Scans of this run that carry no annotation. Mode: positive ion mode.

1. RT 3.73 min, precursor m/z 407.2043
strong (>30%): 407.2075 405.1877
medium (5-30%): 389.1940 251.1239 266.1280 245.1490 209.1163 177.1058 252.1317 253.0690 124.0775 364.1854 404.6894 139.0777 389.2307 234.0754 306.8093 145.0490 246.8204 293.1387 297.1469 139.0542 211.7697 235.1272 366.1687 133.0828 273.1568 405.2188

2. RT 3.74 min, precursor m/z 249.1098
strong (>30%): 249.1087
medium (5-30%): 123.1203 113.1032 177.0713 147.1155 227.0757
weak (<5%): 198.0901 127.0314 184.0707 231.1745 170.0235 221.1203 140.0006 239.0578 185.0538 231.0597 179.0531 229.0303 247.0670 147.0769 168.0925 109.1028 203.0711 214.0847 151.0456

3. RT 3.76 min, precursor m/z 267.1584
strong (>30%): 267.1552
medium (5-30%): 191.1508 149.1409 150.0674 175.1017 85.0323 233.1193 247.1023 206.0968 261.0794 95.0520 135.0855 204.1423 251.0928 98.0172 109.0654 161.0609 186.1100 159.1239 95.0869 158.0323 171.1063 178.9973 263.0846 166.0930 257.0473 85.1038 107.0606

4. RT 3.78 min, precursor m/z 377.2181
strong (>30%): 375.1689 359.2073 167.1049 217.1095 233.0828 132.0593 231.1206 291.1481 171.1036 348.6616 134.1052 97.1040 348.2459 278.0945 286.1153 209.1247 241.0817 251.1431 341.1960 174.0917 292.1633 335.1313 111.0804 263.1168 329.1192 195.1156 285.0603 107.0832

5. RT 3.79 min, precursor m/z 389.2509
strong (>30%): 389.2525
medium (5-30%): 245.1341 373.1886 243.1234 369.1390 227.1278 171.1007 203.0890 369.2603 167.0732 130.1312 244.0543 166.0725 247.0858 253.1605 311.1132 334.1664 275.1218 340.0984 370.1216 189.0892 319.1129 379.0862
weak (<5%): 125.0952 174.0917 201.1632 297.9656 149.0583

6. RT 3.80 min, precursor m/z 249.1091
strong (>30%): 149.0219 210.0833 129.0688 95.0461 105.0337 163.0604 202.0891 179.0291 97.0648 195.0787 229.0987 229.9368 189.0045 179.0690 237.0945 107.0524 230.0845 139.0424 123.0453 135.0786 247.1076 224.0985 228.0984 231.1199 238.0230 114.0907 131.0901 144.9939

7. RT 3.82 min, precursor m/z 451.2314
strong (>30%): 451.2321 449.2506 449.2242
medium (5-30%): 413.2200 245.1413 295.1497 449.2319 243.1204 240.1381 431.2917 133.0851 363.1844 277.1077 261.1405 89.0582 233.0759 217.1472 293.0647 146.0938 431.4055 431.1716 431.2274 289.1207 151.0725 392.0824 214.1342 284.1415 287.3173

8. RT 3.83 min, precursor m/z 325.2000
strong (>30%): 291.1913 137.0988 325.1976 323.1876 107.0860 307.1920 205.1247 316.1567 323.2379 167.1504 155.1109 268.1264 159.1159 163.0727 75.0322 229.0785 169.0812 250.1015 217.1226 233.0556 207.0113 309.1718 233.1833 271.1656 289.1381 111.0825 153.0492 251.1433

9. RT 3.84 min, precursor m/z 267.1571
strong (>30%): 267.1562 173.1016 259.1171
medium (5-30%): 251.1622 194.1089 187.0662 139.0776 205.0621 129.0585 99.0521 185.1351 157.0541 168.0848 209.1168 246.1461 247.0894 231.0960 134.0178 196.0583 249.1455 181.1263 257.0952 112.0780 163.1544 212.0909 236.1221 182.1418 119.0838

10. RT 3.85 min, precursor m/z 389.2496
strong (>30%): 389.2533
medium (5-30%): 387.2325 189.1139 370.2660 354.2642 283.1135 212.1344 247.0859 343.6902 180.0735 293.0817 300.2351 123.0829 185.1161 337.1121 341.0782 373.2439 167.0682 178.0781 245.1420 176.2099 295.1582 161.0467 235.0985 277.1108 369.1574 167.0317 206.0861

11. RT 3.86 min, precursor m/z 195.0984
strong (>30%): 154.9705 179.1089 129.0561 172.0750 184.0436 182.0800 173.0492 105.0704 173.0675 173.1120 155.0349 89.0581 125.0604 183.1062 117.0681 136.0740 119.0881 113.0651 133.0872 153.9476 113.0207 110.8646 170.9710
medium (5-30%): 137.0498 177.0951 183.0470 170.1168 111.0552

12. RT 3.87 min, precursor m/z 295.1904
strong (>30%): 209.1172 99.0790 123.0806 277.2173 149.0607 239.1039 135.1178 194.0423 242.1355 278.2377 186.0775 279.1480 127.0731 125.0655 95.0849 127.1192 193.0907 165.1317 85.0689 277.1635 95.0519 167.1503 218.0797 164.0594 276.1549 213.0938 112.0737 149.0874

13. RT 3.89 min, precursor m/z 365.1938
strong (>30%): 365.1914 363.2126
medium (5-30%): 363.1716 194.0838 81.0413 165.0569 123.0806 248.1087 251.1305 346.6598 99.0771 161.0912 207.1027 257.1525 356.1297 163.0801 261.1500 155.1067 169.1208 211.1316 265.1168 285.0804 342.6919 347.1845 159.1000 223.1346 229.1355 328.1569

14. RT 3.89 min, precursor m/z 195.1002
strong (>30%): 195.0971 176.1069 95.0791 161.0493 164.0927 183.0605 173.0677
medium (5-30%): 126.9843 162.0667 97.0315 159.0511 188.9471 172.0444 191.0160 89.0591 185.0863 133.0861 139.0049 159.1138 177.0521 178.1231 183.0309 177.9109 193.0907 109.0944 176.0753 136.0786 139.1080

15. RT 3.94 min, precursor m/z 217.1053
strong (>30%): 217.1047
medium (5-30%): 185.1026 194.0851 109.1007 121.1013 160.0814 207.0570 107.0915 194.0618 196.0972 170.1299 213.1026 167.0733 144.0284 172.0621 129.0856 196.0026 173.0990 143.0803 185.0837 193.0770 215.0312 135.1179 140.1159 97.0610 116.0721 139.0495 153.1248

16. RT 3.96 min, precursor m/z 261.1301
strong (>30%): 261.1300
medium (5-30%): 141.0936 251.0486 238.0598 191.0490 222.0970 144.0951 194.1032 242.0736 147.0793 166.0955 178.0727 233.0859 130.0428 207.1370 240.0948 191.0793 206.0540 187.0416 218.1062 243.0490 115.0526 226.1000 99.0414 181.1181 229.0693 175.0821 226.1478

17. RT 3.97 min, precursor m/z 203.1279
strong (>30%): 203.1247 159.0587 186.1210 195.0434 145.0154 101.0599 139.1127 170.0312 192.0887 96.0899 135.0786 85.0561 185.1126 126.0964 188.0572 184.9511 169.0217 191.0985 127.0336 193.1012
medium (5-30%): 153.0903 156.1037 162.0085 125.0960 83.0846 167.0347 187.1395 139.0658

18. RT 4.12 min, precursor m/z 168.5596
strong (>30%): 105.0340 157.0514 166.0565
medium (5-30%): 133.0176 115.0049 145.0109 106.0777 96.9948 130.9993 152.0812 137.0570 145.9437 109.0697 123.1183 151.0254 106.0399 141.1252 112.9894 130.9811 116.9650 123.0808 141.0921 149.9604 110.0645 107.0855 126.0721

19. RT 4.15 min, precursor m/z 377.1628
strong (>30%): 258.1026
medium (5-30%): 261.1060 178.9994 375.2141 359.2452 160.9947 268.1103 263.1174 237.0431 199.1579 242.2152 249.1185 197.0861 359.2826 127.0764 348.1722 222.1595 151.1118 159.1040 329.1413 125.0939 229.0787 330.1701 218.0888 259.1148 295.1209 212.0708 217.0976

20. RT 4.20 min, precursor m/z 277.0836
strong (>30%): 277.0840 197.0100 95.0908 267.1377 233.2075 85.0690 183.1414
medium (5-30%): 187.0717 199.0287 215.0260 230.0817 209.0502 165.0544 231.2110 245.0743 123.1138 265.1171 97.0316 202.0582 101.0640 217.1385 258.1084 190.1270 103.0565 131.0902 247.1110 261.0924 94.0602

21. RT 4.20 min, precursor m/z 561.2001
strong (>30%): 323.0804 341.0903
medium (5-30%): 295.0864 261.1120 179.0029 515.1916 342.0964 324.0803 313.0989 321.1690 343.1010 133.0879 516.2028 197.0139 277.0706 325.0801 89.0573 297.0877 160.9928 177.1147 317.1722 239.1236 314.0956 215.0204 323.1842 325.1937
weak (<5%): 219.0352 267.1474

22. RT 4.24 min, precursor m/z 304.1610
strong (>30%): 295.1536 105.0339 219.0950 99.0815 304.1613 233.0952 217.0740 215.0236 295.0847 160.9897 81.0682 197.0159 296.1550 287.1198
medium (5-30%): 209.0661 245.1126 225.0979 229.0727 269.1062 286.1551 199.0624 173.0494 152.1179 166.0598 264.1177 211.0673 277.1407 297.1560

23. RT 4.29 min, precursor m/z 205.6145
strong (>30%): 194.1067 203.1109 185.0992
medium (5-30%): 167.0887 176.0946 136.0624 147.0432 143.1777 189.1138 202.1089 142.0073 164.1004 144.9316 201.0758 105.0337 174.0681 186.1020 193.1018 143.0527 145.0657 157.0142 112.9917 158.0773 182.0183 157.0890 169.0527 196.1055 108.0504

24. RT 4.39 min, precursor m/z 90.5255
strong (>30%): 88.0254 79.0174 90.5263
medium (5-30%): 82.7670

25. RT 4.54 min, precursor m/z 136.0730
strong (>30%): 136.0733 124.0518
medium (5-30%): 95.0849 99.0375
weak (<5%): 90.0733

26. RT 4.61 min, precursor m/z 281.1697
strong (>30%): 281.1721
medium (5-30%): 199.0733 211.0776 95.0249 257.1240 189.1303 210.1146 202.0723 239.1102 93.0736 109.0644 269.0974 226.0941 163.1174 97.0649 165.0927 198.1293 236.2229 99.0771 177.0899 200.0819 220.1812 213.0910 225.0913 121.0620 182.0318 149.0608 150.0966

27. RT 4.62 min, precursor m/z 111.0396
strong (>30%): 88.0283 97.0257 90.0054 99.0118
medium (5-30%): 111.0364

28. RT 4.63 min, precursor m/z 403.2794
strong (>30%): 226.2165 227.2207
medium (5-30%): 403.2830 226.2470 217.1437 284.2198 159.0814 355.1021 337.0941 253.2304 357.1363 285.0841 211.1003 228.2287 401.3369 115.1359 200.1411 203.1336 123.0829 401.2947 141.0906 332.6891 401.1985 149.0622 160.0735 189.9570 385.2329 155.1267

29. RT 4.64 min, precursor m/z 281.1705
strong (>30%): 281.1715 211.0786 263.1649 123.0763
medium (5-30%): 181.1156 209.1020 110.1020 160.0886 181.1665 213.1006 235.1730 161.1292 237.0519 266.0470 89.0630 133.0644 263.1410 159.0814 97.1041 183.0791 241.0943 155.1450 239.1012 117.0704 136.0788 185.0757 139.1082 205.0764

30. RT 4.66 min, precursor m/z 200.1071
strong (>30%): 200.1080
medium (5-30%): 97.1159 161.0838 171.0102 190.0777 159.0363 181.1612 108.0449 141.1109 110.0603 81.0733 133.9880 182.0158 145.0587 137.1315 183.0849 171.1090 156.1710 192.0894 97.0650 105.0379 131.0060 95.0831 106.0674 178.0942 181.0836 109.0486 121.0249

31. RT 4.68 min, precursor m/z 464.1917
strong (>30%): 149.0597 341.1017 237.0748 149.0248
medium (5-30%): 193.0858 105.0313 429.2437 89.0592 150.0642 353.0851 255.0972 385.1217 241.1560 283.0266 111.0776 181.0568 219.1087 289.1334 336.0082 185.1151 267.0727 153.0905 462.2487 148.9492 227.1571 347.1897 281.1133 145.0945

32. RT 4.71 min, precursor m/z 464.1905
strong (>30%): 149.0220 149.0597 341.1026 193.0888
medium (5-30%): 226.2155 227.1305 237.0706 227.2338 447.2504 329.1446 343.2996 99.0462 305.1329 154.1006 265.1266 90.0526 357.2037 165.1208 208.0939 290.1494 306.0887 448.2834 211.1082 241.0927 255.1066 337.1424 167.0712 294.1207

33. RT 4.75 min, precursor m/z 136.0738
strong (>30%): 136.0775 105.9465
medium (5-30%): 133.0505 124.0752

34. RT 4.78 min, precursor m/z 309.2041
strong (>30%): 275.1990 309.2027 107.0853 249.1809 293.2142 93.0716 291.1582 193.1278 258.1322 109.1002 223.0253 301.0623 183.0363 291.1936 149.0558 194.9434 229.1897 197.0839 123.1183 125.1027 205.1208 91.0553 138.0548 157.0640 165.1692 167.1014 226.0790 153.0952

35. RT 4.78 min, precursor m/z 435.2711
strong (>30%): 435.2682 433.2524 399.2417 229.1336
medium (5-30%): 227.1299 178.9998 167.1014 131.0218 404.1470 156.0490 288.1501 209.1103 342.6918 369.0654 415.2642 185.0727 301.1554 149.0922 166.1083 173.1329 291.3075 353.0821 433.3854 187.1340 189.1104 198.0956 419.3010 135.1154

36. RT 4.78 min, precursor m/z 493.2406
strong (>30%): 493.2395 249.1056
medium (5-30%): 491.2560 491.3013 305.1392 125.0960 149.0583 323.1478 159.1234 473.2555 342.6697 397.1849 237.0454 394.2346 187.1001 361.2544 93.0736 455.2740 162.0565 482.0588 131.0810 207.1026 347.1263 395.2853 229.1535 240.1996 404.1732 163.1107

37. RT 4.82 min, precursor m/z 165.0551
strong (>30%): 165.0528 124.0862 106.0333 123.0785 121.0283 107.0627 134.9954 97.9936 121.0991 143.0517 152.1055 109.0654 105.0352 163.0274 137.0522 145.0202 149.0753
medium (5-30%): 130.1426

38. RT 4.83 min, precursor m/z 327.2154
strong (>30%): 99.0454 275.1977 227.0598 311.2248 296.1427 309.1993 293.2088 109.0979 310.2161 105.0736 122.1055 205.1219 111.0825 280.2505 215.0603 95.0617 243.0553 273.1928 177.1243 109.0301 136.0740 143.1017
medium (5-30%): 85.0286 107.0833 185.1313 219.2146 125.0961 133.1148

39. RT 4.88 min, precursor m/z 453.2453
strong (>30%): 453.2472 451.2665 267.1147 159.1188
medium (5-30%): 99.0414 101.0619 261.1114 260.1389 181.0833 420.2216 107.8747 234.0855 244.0884 153.1297 294.1547 370.6982 211.0699 271.1329 287.1520 410.1628 324.1677 379.1597 199.1464 422.2047 267.0854 291.1548 433.1815 433.2566

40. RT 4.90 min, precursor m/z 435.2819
strong (>30%): 435.2798 433.2595
medium (5-30%): 139.0503 292.1670 417.2543 227.1288 121.0445 285.1009 391.2956 404.1817 332.1091 325.2786 418.2738 140.0360 229.1508 239.1533 416.2010 125.0972 243.1391 433.3159 251.1339 327.6603 149.0584 171.1051 245.1366 235.0937 238.1091 254.0821

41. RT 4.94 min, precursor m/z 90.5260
strong (>30%): 88.0218 79.0170 81.3297 85.5207
medium (5-30%): 79.2596

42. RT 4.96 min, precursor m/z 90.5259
strong (>30%): 88.0224 79.0182 89.0235
medium (5-30%): 79.0738

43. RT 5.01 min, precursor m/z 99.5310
strong (>30%): 99.9624 99.0553 99.0799 98.9821

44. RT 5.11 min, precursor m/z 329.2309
strong (>30%): 311.2227 265.2180 288.1504 311.1905 293.2140 133.1029 295.2297 135.1134 201.1210 121.0992 156.1486 159.1065 185.1216 263.2041 115.0783 275.2029 179.1399 257.1942 303.0840 308.1656 149.0196 211.0586 162.0820 259.0788 125.0962 289.2213 129.1127 183.1468

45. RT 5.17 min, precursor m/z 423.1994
strong (>30%): 423.2002
medium (5-30%): 421.2484 302.1678 293.1808 407.2405 420.4630 327.2829 421.2223 191.0686 421.6828 263.1689 402.6686 223.7746 116.0059 146.0614 323.1882 325.1320 327.1642 421.2341 241.0975 114.0936 341.1778 254.1014 421.3440 374.7022 267.0599 123.9227 307.1894

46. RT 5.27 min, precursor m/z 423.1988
strong (>30%): 423.1981 245.0648 159.1152
medium (5-30%): 150.1039 296.1426 162.1021 316.1318 316.6623 342.1511 229.1656 271.1722 289.1906 305.2892 279.1664 285.1270 386.2696 287.2127 382.0999 121.1013 316.0929 155.0225 310.1404 133.0849 181.1663 233.0707 233.1921 183.1170 87.9239

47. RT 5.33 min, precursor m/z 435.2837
strong (>30%): 435.2793 121.0404 297.1288 317.7316 342.1290 433.2942 341.1342 261.2560 320.0713 244.1599 347.1190 169.0837
medium (5-30%): 209.1161 243.0521 417.2760 342.1989 405.8658 419.3400 240.1287 189.1712 289.0959 265.1201 357.2524 378.1461 122.0417 186.0911 191.1452 329.2491

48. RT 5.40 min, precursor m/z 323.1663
strong (>30%): 151.0771 323.1693 176.0874 300.6729 277.2135 307.2587 177.0959 321.1157 209.1565 305.6890 167.1067 189.0987 321.2004 245.0881 91.0540 268.1297 197.1037 249.0556 137.0988 148.0794 236.0794 200.1747 274.0974 137.0569 237.1804 232.0885 147.0868 152.0933

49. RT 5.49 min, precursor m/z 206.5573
strong (>30%): 105.0341 195.0479 160.9921 204.0527
medium (5-30%): 179.0028 93.9985 201.8744 186.0451 192.1499 197.0158 196.0554 198.0152 161.9933 150.9845 106.8879 195.0212 109.0675 104.9787 190.0802 149.0947 149.0705 185.9881 199.0062 105.0684 106.0345

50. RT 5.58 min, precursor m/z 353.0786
strong (>30%): 353.0790 331.1951 319.2477 335.1595 279.2430 337.2311 130.0542 283.1805 313.1884 163.0808 189.1905 252.1083 312.1079 331.1459 263.1911 351.3324 335.1886 103.0787 121.1035 273.2323 225.0908 314.2013 259.9627 266.1020 291.2331 336.3070 260.8867 301.2143

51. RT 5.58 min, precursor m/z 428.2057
strong (>30%): 114.0909 149.0589
medium (5-30%): 115.0965 334.0975 255.2083 409.3339 409.2818 417.2032 113.0737 171.1089 195.1169 105.0317 109.0696 151.1116 239.2362 263.2072 401.3048 412.1789 125.0983 219.1057 116.1021 96.0782 143.0755 85.0965 182.1337 111.0783 219.1764 302.2123

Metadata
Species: Homo sapiens
Mass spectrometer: maXis (Bruker Daltonics maXis series)
Preparation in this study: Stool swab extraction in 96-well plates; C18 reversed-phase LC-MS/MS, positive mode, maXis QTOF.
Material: human stool
Data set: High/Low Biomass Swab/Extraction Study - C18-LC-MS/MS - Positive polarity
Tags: HighBiomass, LowBiomass
Accession: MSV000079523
